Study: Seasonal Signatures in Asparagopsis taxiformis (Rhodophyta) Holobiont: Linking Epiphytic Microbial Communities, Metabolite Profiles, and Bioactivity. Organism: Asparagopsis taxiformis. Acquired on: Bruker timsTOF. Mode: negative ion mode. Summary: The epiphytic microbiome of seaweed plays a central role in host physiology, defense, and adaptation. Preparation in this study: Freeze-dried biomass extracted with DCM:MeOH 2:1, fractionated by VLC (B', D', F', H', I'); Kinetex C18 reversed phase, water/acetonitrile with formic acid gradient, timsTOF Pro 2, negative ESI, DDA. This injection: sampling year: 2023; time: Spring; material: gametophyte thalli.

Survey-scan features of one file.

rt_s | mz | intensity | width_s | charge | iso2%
30 | 490.6644 | 4.2e4 | 5 | - | -
30 | 224.8786 | 4.1e4 | 5 | - | -
30 | 220.9098 | 4.1e4 | 7 | - | -
30 | 198.8689 | 4.1e4 | 7 | - | -
30 | 296.7600 | 3.5e4 | 5 | - | -
30 | 298.7580 | 3.4e4 | 5 | - | -
30 | 340.7678 | 3.3e4 | 5 | - | -
30 | 346.7613 | 3.3e4 | 5 | - | -
30 | 202.8991 | 3.3e4 | 7 | - | -
30 | 204.8971 | 3.2e4 | 7 | - | -
30 | 488.6667 | 3.2e4 | 5 | - | -
30 | 222.8812 | 3.2e4 | 5 | - | -
30 | 302.8076 | 3.1e4 | 7 | - | -
30 | 218.8894 | 2.7e4 | 5 | - | -
30 | 226.8946 | 2.6e4 | 5 | - | -
30 | 344.7429 | 2.5e4 | 7 | - | -
30 | 308.8275 | 2.5e4 | 5 | - | -
30 | 216.8512 | 2.4e4 | 5 | - | -
30 | 364.7486 | 2.4e4 | 5 | - | -
30 | 310.8256 | 2.4e4 | 5 | - | -
30 | 332.7282 | 2.3e4 | 5 | - | -
30 | 270.8445 | 2.3e4 | 5 | - | -
30 | 220.8473 | 2.2e4 | 5 | - | -
30 | 334.7264 | 2.2e4 | 5 | - | -
30 | 401.7853 | 2.1e4 | 5 | 1 | 30
30 | 224.8973 | 2.1e4 | 5 | - | -
30 | 399.7873 | 2.1e4 | 5 | - | -
30 | 216.8918 | 2.1e4 | 5 | - | -
30 | 170.8861 | 2.0e4 | 7 | - | -
30 | 120.9702 | 1.9e4 | 7 | - | -
30 | 142.9176 | 1.9e4 | 11 | - | -
30 | 366.7459 | 1.8e4 | 5 | - | -
30 | 140.9197 | 1.8e4 | 11 | - | -
30 | 184.9283 | 1.7e4 | 7 | - | -
30 | 240.8738 | 1.7e4 | 7 | - | -
30 | 216.9104 | 1.6e4 | 9 | - | -
30 | 164.9197 | 1.6e4 | 7 | - | -
30 | 422.7780 | 1.5e4 | 5 | - | -
30 | 166.9178 | 1.5e4 | 7 | - | -
30 | 324.7561 | 1.5e4 | 5 | - | -
